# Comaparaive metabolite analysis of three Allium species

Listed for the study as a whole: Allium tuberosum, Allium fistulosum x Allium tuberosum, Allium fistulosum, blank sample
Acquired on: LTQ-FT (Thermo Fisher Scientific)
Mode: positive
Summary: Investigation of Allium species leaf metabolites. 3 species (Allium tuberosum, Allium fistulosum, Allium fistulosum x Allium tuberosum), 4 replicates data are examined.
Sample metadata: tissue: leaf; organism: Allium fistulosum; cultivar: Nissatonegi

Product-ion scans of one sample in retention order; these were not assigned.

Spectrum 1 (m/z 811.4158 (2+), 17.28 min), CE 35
Peak m/z,norm. int.
666.0905,20
679.8028,43
680.5132,47
722.6386,18
736.3627,100
737.0580,91
787.8593,23
788.5407,15
793.1085,10
801.7224,13
1065.4452,11
1164.5208,24
1165.5244,21
1221.6375,10

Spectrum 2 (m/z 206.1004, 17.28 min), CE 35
Peak m/z,norm. int.
188.2422,6
189.1100,100

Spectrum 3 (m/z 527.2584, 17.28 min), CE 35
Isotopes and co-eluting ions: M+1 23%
Peak m/z,norm. int.
188.1971,48
205.1801,100
328.3522,20
414.2302,16
480.7687,38
484.1169,23
486.0798,16
494.9662,12
499.3591,16
504.1443,25
509.0282,58
510.5519,12
511.1917,15
512.8495,12

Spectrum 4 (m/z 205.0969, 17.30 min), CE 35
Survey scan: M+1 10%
Peak m/z,norm. int.
188.0645,100

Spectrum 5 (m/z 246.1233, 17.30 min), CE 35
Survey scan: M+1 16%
Peak m/z,norm. int.
200.0798,4
203.9638,16
204.9573,100
206.9862,10
210.0907,4
218.0718,7
222.9834,24
228.0818,7

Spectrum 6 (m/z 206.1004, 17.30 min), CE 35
Peak m/z,norm. int.
188.2455,5
189.1072,100

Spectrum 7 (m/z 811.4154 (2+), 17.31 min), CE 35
Peak m/z,norm. int.
665.8051,11
666.5392,14
679.8325,43
680.5400,47
722.6740,17
736.3013,97
737.0060,100
788.1066,30
793.1068,13
801.7985,9
1065.5200,10
1164.5435,27
1165.5703,19
1221.5662,10

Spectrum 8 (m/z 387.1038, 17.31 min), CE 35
Peak m/z,norm. int.
188.1290,31
205.1051,100
339.0081,4
340.0708,4
350.0309,6
350.9910,23
352.9871,7
353.9806,27
355.1082,5
355.9376,14
367.7976,5
368.8616,21
370.9812,10
371.9448,33

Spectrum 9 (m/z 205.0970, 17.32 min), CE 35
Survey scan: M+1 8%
Peak m/z,norm. int.
188.0752,100

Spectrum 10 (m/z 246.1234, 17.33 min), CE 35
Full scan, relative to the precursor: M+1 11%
Peak m/z,norm. int.
199.9935,4
201.7823,4
202.9936,7
204.0650,19
204.9314,100
206.9689,8
218.0355,10
222.9034,23
227.9415,5

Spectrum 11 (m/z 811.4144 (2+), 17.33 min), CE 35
Peak m/z,norm. int.
665.7875,8
666.5749,12
680.0716,72
681.0518,17
722.7277,21
736.2977,84
737.0656,100
788.1382,32
793.1490,11
801.7065,9
1065.4258,11
1164.5271,27
1165.5682,16
1221.6119,10

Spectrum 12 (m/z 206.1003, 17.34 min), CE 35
Peak m/z,norm. int.
188.1063,4
189.0803,100

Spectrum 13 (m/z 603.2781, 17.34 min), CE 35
Peak m/z,norm. int.
188.0771,48
205.1268,100
543.4063,3
556.9710,4
558.4758,3

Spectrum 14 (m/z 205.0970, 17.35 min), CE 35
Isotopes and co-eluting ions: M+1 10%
Peak m/z,norm. int.
188.0392,100

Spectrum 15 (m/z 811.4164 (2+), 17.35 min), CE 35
Peak m/z,norm. int.
665.8190,13
666.6197,12
679.8096,47
680.5408,47
722.6652,19
736.3254,96
736.9843,100
737.9105,9
788.1639,31
793.1469,13
1065.5586,12
1164.5687,27
1165.5278,18
1221.4980,13

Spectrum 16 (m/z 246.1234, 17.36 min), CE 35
Peak m/z,norm. int.
200.0663,4
202.0656,5
203.0110,8
204.0490,19
204.9635,100
207.0445,8
211.1577,3
218.1161,7
222.8742,20
228.0137,6

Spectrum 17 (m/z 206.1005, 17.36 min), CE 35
Peak m/z,norm. int.
188.1954,5
189.1223,100

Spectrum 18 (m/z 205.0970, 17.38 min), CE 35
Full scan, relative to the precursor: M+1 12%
Peak m/z,norm. int.
188.0725,100

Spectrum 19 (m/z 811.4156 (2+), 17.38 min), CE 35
Peak m/z,norm. int.
666.1103,13
680.0873,52
680.9863,12
722.6281,15
736.5820,100
737.5152,21
788.0814,17
788.9573,7
793.2043,5
801.7676,5
1065.4780,9
1164.4663,17
1165.5608,8
1221.5990,8

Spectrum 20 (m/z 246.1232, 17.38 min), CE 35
Peak m/z,norm. int.
176.0858,4
190.9912,4
199.9594,3
202.0352,6
202.8849,8
203.9326,23
205.0191,100
206.9289,12
218.0248,6
218.9005,4
222.9381,18
224.9722,5
228.1111,6
230.9708,5

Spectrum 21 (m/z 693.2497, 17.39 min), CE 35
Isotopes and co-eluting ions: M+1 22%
Peak m/z,norm. int.
205.1334,100
324.9841,6
528.9343,20

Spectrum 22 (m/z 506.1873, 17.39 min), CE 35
Peak m/z,norm. int.
146.9829,5
163.1306,5
165.0909,10
205.1984,8
270.9829,7
288.7368,4
308.9799,5
324.8676,100
342.2325,3
399.7938,3
487.9632,10

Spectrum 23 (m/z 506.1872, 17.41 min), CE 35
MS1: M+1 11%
Peak m/z,norm. int.
147.0766,5
163.0042,7
165.0270,9
205.1136,3
271.0013,7
288.9047,8
308.7980,4
324.8947,100
342.1216,7
378.0828,3
488.3062,8

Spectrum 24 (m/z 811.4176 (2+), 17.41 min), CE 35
Peak m/z,norm. int.
666.0930,21
679.7576,42
680.4982,47
722.6364,19
736.3437,100
737.0244,83
787.8790,20
788.6381,14
793.1491,11
801.6921,9
1065.4253,12
1164.4775,26
1165.5668,17
1221.5646,9

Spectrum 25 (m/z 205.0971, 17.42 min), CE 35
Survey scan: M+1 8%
Peak m/z,norm. int.
188.0946,100

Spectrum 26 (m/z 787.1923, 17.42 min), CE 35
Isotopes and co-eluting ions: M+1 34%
Peak m/z,norm. int.
287.1675,33
407.1325,3
453.2267,4
463.1631,100
502.9577,4
518.1871,4
575.2530,3
623.9822,5
624.9414,7
655.4554,5
722.3851,5
740.7209,5
775.8825,3

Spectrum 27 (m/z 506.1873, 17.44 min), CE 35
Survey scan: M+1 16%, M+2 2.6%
Peak m/z,norm. int.
147.1376,6
163.0778,11
165.1020,11
271.0244,6
288.8699,6
308.9090,10
325.0419,100
342.0567,13
488.2283,9

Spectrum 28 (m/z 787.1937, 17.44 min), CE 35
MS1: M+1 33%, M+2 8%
Peak m/z,norm. int.
287.1332,25
353.3176,3
444.9893,3
449.3751,4
463.1187,100
589.1360,3

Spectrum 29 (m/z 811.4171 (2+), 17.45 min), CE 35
Peak m/z,norm. int.
665.8082,6
666.4915,9
679.7787,26
680.6365,31
722.6048,11
736.5861,100
737.4544,21
788.1208,21
793.3665,12
1065.4613,9
1164.5167,16
1165.5269,10
1166.5685,5
1221.5607,6

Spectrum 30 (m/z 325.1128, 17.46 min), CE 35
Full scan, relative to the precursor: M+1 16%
Peak m/z,norm. int.
127.0853,6
144.9743,13
163.0481,27
212.0317,3
268.1528,100
269.2283,23
270.9476,14
279.0254,5
288.8340,10
307.1533,3

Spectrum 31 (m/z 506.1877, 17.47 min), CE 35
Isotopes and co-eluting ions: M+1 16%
Peak m/z,norm. int.
147.0410,5
162.9924,7
165.1299,7
271.0207,5
288.9253,6
308.8476,8
324.9054,100
327.0626,4
341.9869,7
488.3173,6

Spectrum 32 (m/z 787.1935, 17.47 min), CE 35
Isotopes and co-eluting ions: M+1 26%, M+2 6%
Peak m/z,norm. int.
287.1676,50
348.2155,6
463.1883,100
511.2251,3
537.2135,7
539.2479,6
563.8785,8
607.9997,9
621.5549,4
624.8891,8
739.8497,7
769.7261,5

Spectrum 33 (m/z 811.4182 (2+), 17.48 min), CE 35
Peak m/z,norm. int.
665.8504,8
666.5189,7
680.0922,45
681.0721,10
722.3749,7
723.0534,7
736.6181,100
737.5510,14
788.1276,18
793.2410,7
794.1563,6
1065.4576,7
1164.5212,15
1165.5154,12

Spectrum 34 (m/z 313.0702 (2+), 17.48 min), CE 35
Peak m/z,norm. int.
130.0619,33
196.9028,26
211.0294,78
223.0719,33
237.0433,41
247.1541,56
249.1268,26
269.0466,26
271.0176,45
283.0228,46
284.2412,31
285.0856,100
294.5266,45
295.1357,69

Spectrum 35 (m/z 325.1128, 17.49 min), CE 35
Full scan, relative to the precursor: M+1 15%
Peak m/z,norm. int.
127.1307,5
145.0915,14
163.0021,27
212.0785,4
268.1798,100
269.2318,18
270.9877,15
278.8801,6
289.0497,9

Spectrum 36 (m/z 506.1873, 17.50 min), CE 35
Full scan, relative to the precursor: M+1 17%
Peak m/z,norm. int.
147.1888,6
162.9169,6
165.1579,7
289.0994,4
308.9534,5
324.9602,100
326.3741,6
342.1199,10

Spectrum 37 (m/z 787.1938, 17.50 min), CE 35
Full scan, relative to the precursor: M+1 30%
Peak m/z,norm. int.
257.9998,4
259.1814,5
287.0244,37
302.0167,6
356.9115,4
449.1442,6
463.0375,100
492.8080,4
530.9771,5
607.0356,3
624.7742,15
736.3951,6
759.8825,4
769.4110,18

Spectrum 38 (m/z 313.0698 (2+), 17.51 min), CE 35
Peak m/z,norm. int.
197.0896,13
210.9175,48
222.9423,22
234.6615,15
247.0935,43
249.0438,36
267.2612,14
269.0975,13
271.0186,33
283.1129,13
284.9364,100
294.9133,51
296.9774,16
297.9813,20

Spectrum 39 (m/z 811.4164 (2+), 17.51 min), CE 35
Peak m/z,norm. int.
665.8279,14
666.6487,15
680.0933,87
680.9493,15
722.4475,15
723.1115,13
736.2966,100
736.9047,84
737.5477,26
787.8552,18
788.4716,14
1065.4218,13
1164.5078,28
1165.5237,19

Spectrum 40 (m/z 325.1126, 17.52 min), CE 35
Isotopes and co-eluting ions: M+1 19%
Peak m/z,norm. int.
127.0345,7
145.0834,17
162.9844,33
212.1139,4
268.1814,100
269.1915,21
270.9920,16
278.8982,5
288.9747,13
307.0590,5

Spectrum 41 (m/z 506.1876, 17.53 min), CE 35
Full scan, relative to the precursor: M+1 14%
Peak m/z,norm. int.
147.0022,5
162.9912,7
165.0944,7
270.9261,6
289.1141,5
309.1612,7
324.8973,100
325.9251,5
326.7155,12
342.1396,9
488.4727,6

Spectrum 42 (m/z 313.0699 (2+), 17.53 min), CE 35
Peak m/z,norm. int.
130.0903,25
205.2007,25
210.9527,100
222.9514,29
237.0060,22
246.9845,82
249.1408,31
271.0384,26
284.4005,22
285.2037,62
294.9284,80
297.1746,48
297.9567,16
303.6274,16

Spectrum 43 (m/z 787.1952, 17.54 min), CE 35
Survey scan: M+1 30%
Peak m/z,norm. int.
287.1453,15
334.2109,25
449.1152,14
463.0781,100
548.6137,16
589.4847,12
606.9349,25
623.0775,21
625.0678,59
680.7161,82
690.1392,22
754.8160,42
764.1386,59
769.1671,38

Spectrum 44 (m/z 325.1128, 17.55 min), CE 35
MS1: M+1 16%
Peak m/z,norm. int.
97.0693,5
109.1240,3
127.0035,11
145.0838,25
163.0053,52
212.1107,5
253.0444,4
268.1942,100
269.2133,19
270.9866,27
279.0657,6
288.3333,5
289.0386,17
307.0418,4

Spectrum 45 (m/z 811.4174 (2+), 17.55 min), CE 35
Peak m/z,norm. int.
666.0971,12
680.1309,43
681.0027,10
722.7515,13
736.5533,100
737.4989,18
788.1135,19
789.1063,6
793.1235,6
801.7214,7
1065.4348,7
1164.5164,13
1165.6250,10
1221.6169,6

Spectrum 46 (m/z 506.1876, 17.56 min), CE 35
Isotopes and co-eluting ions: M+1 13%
Peak m/z,norm. int.
147.0619,8
163.0097,7
165.1565,10
270.9573,4
288.9709,6
309.0670,6
324.8950,100
326.7386,10
342.0968,7
488.5678,4

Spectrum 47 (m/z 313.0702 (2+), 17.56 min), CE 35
Peak m/z,norm. int.
130.2964,16
196.9921,47
205.2377,18
206.8002,24
210.8857,93
222.9200,42
237.0417,33
247.0892,52
249.1553,21
270.9534,18
285.0699,100
294.8401,77
297.0802,30
298.1271,23

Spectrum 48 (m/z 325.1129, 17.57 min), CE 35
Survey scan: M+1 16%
Peak m/z,norm. int.
97.0664,5
109.1169,4
127.0323,12
145.0858,31
162.9575,53
212.0790,3
252.9538,4
268.1488,100
269.1371,18
271.0231,26
278.8610,7
288.9724,21
307.1645,3

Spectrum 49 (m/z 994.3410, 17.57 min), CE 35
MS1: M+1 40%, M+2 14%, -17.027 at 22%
Peak m/z,norm. int.
341.0847,37
575.0518,13
832.5116,100
843.9429,15
863.4604,90
879.2386,32
926.1042,45
959.1481,33
975.2559,17

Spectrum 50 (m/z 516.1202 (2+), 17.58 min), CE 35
Peak m/z,norm. int.
162.6774,8
322.1898,10
351.3975,11
352.0349,100
353.1179,10
400.0999,6
401.2799,7
433.8926,67
440.5768,7
501.0364,89
542.1918,7
542.9186,30
588.6930,8
706.7182,56

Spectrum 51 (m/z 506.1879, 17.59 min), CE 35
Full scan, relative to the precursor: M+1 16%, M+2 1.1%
Peak m/z,norm. int.
147.0261,5
162.9841,8
165.0687,10
271.0655,4
288.7576,7
309.1259,4
324.8872,100
326.7294,10
342.0603,7
488.0523,8

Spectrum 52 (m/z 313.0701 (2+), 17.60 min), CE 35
Peak m/z,norm. int.
196.9195,27
205.1165,16
211.0738,61
216.9685,22
222.9630,52
237.0430,17
246.5915,22
247.2067,32
249.1605,32
270.9487,28
284.1045,21
285.0229,100
295.0446,72
297.0571,18

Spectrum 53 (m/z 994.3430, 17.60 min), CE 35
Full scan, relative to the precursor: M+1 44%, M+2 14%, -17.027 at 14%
Peak m/z,norm. int.
355.1398,38
459.7890,100
601.3041,71
612.4604,27
664.2422,19
722.5211,26
792.5927,20
797.3964,60
830.2532,32
865.8068,66
939.2764,21

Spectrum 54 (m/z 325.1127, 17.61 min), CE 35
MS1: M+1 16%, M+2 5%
Peak m/z,norm. int.
109.1168,4
127.0998,11
144.9790,28
162.9631,57
212.1759,4
268.1114,100
269.2192,21
270.9018,26
278.8129,8
288.8773,22
307.0917,4

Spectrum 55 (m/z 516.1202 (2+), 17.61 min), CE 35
Peak m/z,norm. int.
351.9240,100
379.1313,6
433.8737,60
494.6931,4
497.9634,13
500.5521,5
501.1710,39
541.0782,4
542.3082,8
543.0088,15
702.9649,6
706.8938,30
730.6263,4
760.8345,4

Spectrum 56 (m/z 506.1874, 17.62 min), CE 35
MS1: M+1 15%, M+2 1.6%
Peak m/z,norm. int.
147.0944,6
162.9276,9
165.1193,10
270.9793,6
288.9154,6
309.1552,8
324.9011,100
326.8522,7
341.9741,5
488.3162,4

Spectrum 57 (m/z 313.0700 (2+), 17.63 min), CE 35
Peak m/z,norm. int.
197.1183,21
205.5937,16
207.0863,26
210.9920,59
223.0309,26
236.9239,18
246.9289,48
249.1805,24
269.0409,13
270.0141,15
271.0510,34
285.0845,100
295.0128,73
297.0135,26

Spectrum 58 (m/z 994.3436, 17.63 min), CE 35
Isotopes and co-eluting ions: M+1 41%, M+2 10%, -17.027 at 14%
Peak m/z,norm. int.
355.1827,14
507.4871,7
554.8903,34
768.6974,42
863.4045,100
913.6251,18
916.2391,15
976.9614,13

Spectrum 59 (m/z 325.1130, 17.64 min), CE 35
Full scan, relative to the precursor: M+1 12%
Peak m/z,norm. int.
145.0916,5
162.9722,9
212.0565,3
268.1640,100
269.1787,20
271.0440,4
279.0143,4
288.9731,3
308.9214,3

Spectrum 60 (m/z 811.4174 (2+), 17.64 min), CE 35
Peak m/z,norm. int.
666.0618,10
680.1081,50
681.0309,11
722.3779,6
723.0757,7
736.6000,100
737.5676,17
788.0795,13
793.5986,6
801.9889,5
1065.4865,8
1164.5818,15
1165.5823,10
1221.5603,7

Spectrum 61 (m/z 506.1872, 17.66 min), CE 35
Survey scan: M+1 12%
Peak m/z,norm. int.
147.1773,6
163.0305,9
165.1562,8
271.0014,6
288.8676,6
309.0836,7
324.9051,100
326.3295,5
327.0020,6
342.1558,6
488.2053,9

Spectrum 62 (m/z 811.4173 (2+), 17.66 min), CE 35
Peak m/z,norm. int.
665.7834,6
666.5132,7
680.0585,46
680.9825,8
722.6592,11
736.5971,100
737.5893,13
787.8478,8
788.5897,13
793.2714,6
801.7712,7
1065.4502,5
1164.5950,16
1165.5519,9

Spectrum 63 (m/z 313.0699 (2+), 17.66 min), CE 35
Peak m/z,norm. int.
231.9475,22
249.2838,28
267.1969,24
271.2256,25
282.3855,23
284.1067,83
284.9688,100
291.3324,24
294.1786,22
295.0746,56
296.6188,57
304.6146,50
305.2317,55
512.2911,38

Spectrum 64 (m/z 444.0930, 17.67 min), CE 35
Peak m/z,norm. int.
219.1434,14
251.1686,4
315.0123,13
348.1769,100
380.1357,21

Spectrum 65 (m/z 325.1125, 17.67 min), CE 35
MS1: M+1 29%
Peak m/z,norm. int.
145.0945,4
162.9836,7
212.1813,3
268.1870,100
269.1654,21
271.0370,3
278.9080,9

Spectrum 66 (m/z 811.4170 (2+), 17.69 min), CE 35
Peak m/z,norm. int.
666.1186,14
679.8741,35
680.6241,27
722.6608,13
736.6001,100
737.5046,21
788.0853,19
793.2163,8
801.7366,8
1065.4197,8
1164.4933,15
1165.5245,10
1221.5569,7
1222.5376,5

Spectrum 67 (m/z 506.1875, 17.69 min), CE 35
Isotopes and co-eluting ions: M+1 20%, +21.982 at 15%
Peak m/z,norm. int.
147.0319,7
162.9634,7
165.1482,5
270.9530,7
288.9392,5
308.1630,7
309.0103,6
324.8918,100
326.3712,13
342.1836,8
344.2130,4
377.8180,4
488.2520,8

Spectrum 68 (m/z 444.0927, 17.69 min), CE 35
Peak m/z,norm. int.
219.0825,12
314.8955,9
348.0723,100
380.1053,16

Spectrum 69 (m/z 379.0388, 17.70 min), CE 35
Peak m/z,norm. int.
309.9837,34
310.9542,100

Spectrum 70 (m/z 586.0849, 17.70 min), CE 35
Peak m/z,norm. int.
243.0848,9
354.0626,8
438.9848,3
457.0137,100
511.0363,12

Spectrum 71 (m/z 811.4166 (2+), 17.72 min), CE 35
Peak m/z,norm. int.
665.7968,8
666.5166,9
680.1166,55
681.0206,7
722.5648,12
736.6021,100
737.5114,24
788.0820,18
793.2178,12
801.7544,7
1065.5153,9
1164.5315,17
1165.5540,12
1221.5652,6

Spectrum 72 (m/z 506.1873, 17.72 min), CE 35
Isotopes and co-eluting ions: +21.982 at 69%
Peak m/z,norm. int.
165.1418,17
289.0204,8
307.8687,11
324.2790,7
324.8931,100
326.2816,12
342.0959,9
344.1493,8
378.1411,12
431.3530,9
448.9124,6
467.9771,10
474.2439,6
488.1278,38

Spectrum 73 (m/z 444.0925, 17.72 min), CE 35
Peak m/z,norm. int.
219.1870,12
314.8485,13
348.1594,100
380.0929,33
402.1734,5
425.9829,4

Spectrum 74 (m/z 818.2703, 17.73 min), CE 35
Peak m/z,norm. int.
379.0885,16
472.0915,11
590.4897,11
642.3106,10
665.8738,17
679.9938,60
688.0530,13
722.2441,13
736.3483,54
736.9533,16
744.4107,14
778.1620,71
786.6147,100
801.1471,15

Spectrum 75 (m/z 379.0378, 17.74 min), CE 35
Peak m/z,norm. int.
310.0334,41
310.9688,100

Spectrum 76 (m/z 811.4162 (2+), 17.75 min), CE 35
Peak m/z,norm. int.
666.0198,12
680.1069,52
681.0834,8
722.6509,11
736.5754,100
737.4962,20
788.1570,17
793.2173,8
801.7052,5
1065.5273,6
1066.4688,5
1164.5055,16
1165.5256,10
1221.4807,4

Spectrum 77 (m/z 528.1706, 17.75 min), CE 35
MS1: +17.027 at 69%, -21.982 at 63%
Peak m/z,norm. int.
190.1163,8
251.1374,9
312.1011,8
320.0302,6
330.0562,43
348.1666,89
365.9796,86
380.0941,100
408.2689,5
413.4600,6
491.6772,11
509.2394,8
510.0446,24
513.0023,6

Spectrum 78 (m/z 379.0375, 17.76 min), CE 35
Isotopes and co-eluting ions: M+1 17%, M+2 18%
Peak m/z,norm. int.
310.1353,39
311.0414,100

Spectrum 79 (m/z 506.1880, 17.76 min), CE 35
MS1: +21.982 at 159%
Peak m/z,norm. int.
146.8969,11
307.9842,22
309.1130,18
323.7906,20
325.0192,100
326.9705,13
344.2648,18
378.1306,34
454.0392,13
459.8702,18
467.9433,14
474.1498,16
475.9448,14
488.1962,43

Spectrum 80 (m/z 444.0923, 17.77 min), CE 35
Peak m/z,norm. int.
219.0451,15
251.1144,5
315.0301,11
348.2046,100
354.1299,6
368.9052,4
380.0920,20
402.0394,7
420.8158,5
425.3794,12
426.1767,5
429.1671,5

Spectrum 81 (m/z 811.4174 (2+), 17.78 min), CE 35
Peak m/z,norm. int.
665.8662,14
666.6313,10
679.8068,36
680.5451,41
722.6015,17
736.3403,80
737.1486,100
787.8237,15
788.4384,9
793.1339,11
801.6873,9
1065.4739,13
1164.5431,27
1165.5469,16

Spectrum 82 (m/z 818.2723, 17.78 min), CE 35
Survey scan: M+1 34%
Peak m/z,norm. int.
666.1510,12
680.0013,50
687.5504,11
722.6044,12
736.3164,37
736.9321,28
743.7803,9
744.6461,20
777.5235,10
778.1799,56
786.5821,100
800.2542,9
801.0624,17
808.4646,7

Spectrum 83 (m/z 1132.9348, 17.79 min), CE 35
Peak m/z,norm. int.
452.0888,100
526.4553,81
555.1029,45
718.4777,74
758.5713,65
776.2798,29

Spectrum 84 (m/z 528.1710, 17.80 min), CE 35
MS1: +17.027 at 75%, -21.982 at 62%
Peak m/z,norm. int.
190.1822,5
250.9999,7
320.1981,6
330.0585,24
348.1545,70
365.9603,70
380.1866,100
396.8615,3
437.9778,7
473.1990,3
491.5421,4
492.2483,5
509.9694,22
513.0275,4

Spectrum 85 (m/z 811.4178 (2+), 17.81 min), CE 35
Peak m/z,norm. int.
665.7661,7
666.5936,8
680.0837,52
680.9991,10
722.6859,10
736.6252,100
737.5063,21
787.8600,12
788.7321,9
793.1490,8
801.5902,8
1065.5006,7
1164.5625,16
1165.5496,7

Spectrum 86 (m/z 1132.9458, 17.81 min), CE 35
Peak m/z,norm. int.
670.1649,14
840.5774,26
953.5605,13
1080.4336,84
1091.2585,19
1091.9370,15
1092.8918,33
1094.7478,41
1096.6060,61
1098.0933,42
1099.8596,35
1104.0012,45
1112.6152,57
1116.6675,100

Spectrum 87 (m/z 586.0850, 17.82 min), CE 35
Peak m/z,norm. int.
243.0462,8
354.0021,9
439.0646,5
457.0382,100
511.1160,10

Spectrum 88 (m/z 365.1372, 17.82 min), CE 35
Peak m/z,norm. int.
191.1363,4
235.0642,100
291.1587,5
319.0948,4
328.0614,7
329.0093,4
346.2289,15
347.1467,75
349.9852,6
350.9117,9

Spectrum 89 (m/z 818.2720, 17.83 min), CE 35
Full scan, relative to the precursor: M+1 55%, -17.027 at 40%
Peak m/z,norm. int.
442.0745,11
572.8267,12
665.7474,10
679.8498,51
680.4573,20
722.3865,14
736.3831,50
737.0188,26
744.2178,19
744.8997,10
777.6850,38
778.4536,16
786.6260,100
800.8707,18

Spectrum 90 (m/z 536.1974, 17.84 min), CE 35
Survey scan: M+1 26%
Peak m/z,norm. int.
163.0047,6
177.0531,44
195.1532,58
271.0585,6
288.8238,9
324.9888,100
338.8395,18
342.0886,10
355.8419,7
500.9000,5
517.8878,4
518.8127,4

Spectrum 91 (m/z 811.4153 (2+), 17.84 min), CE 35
Peak m/z,norm. int.
665.7559,10
666.5026,15
680.1066,80
681.0047,16
723.0275,14
736.2862,93
737.0220,100
788.1620,33
789.0219,11
793.5663,12
1065.4468,10
1164.5521,26
1165.5591,17
1221.5538,12
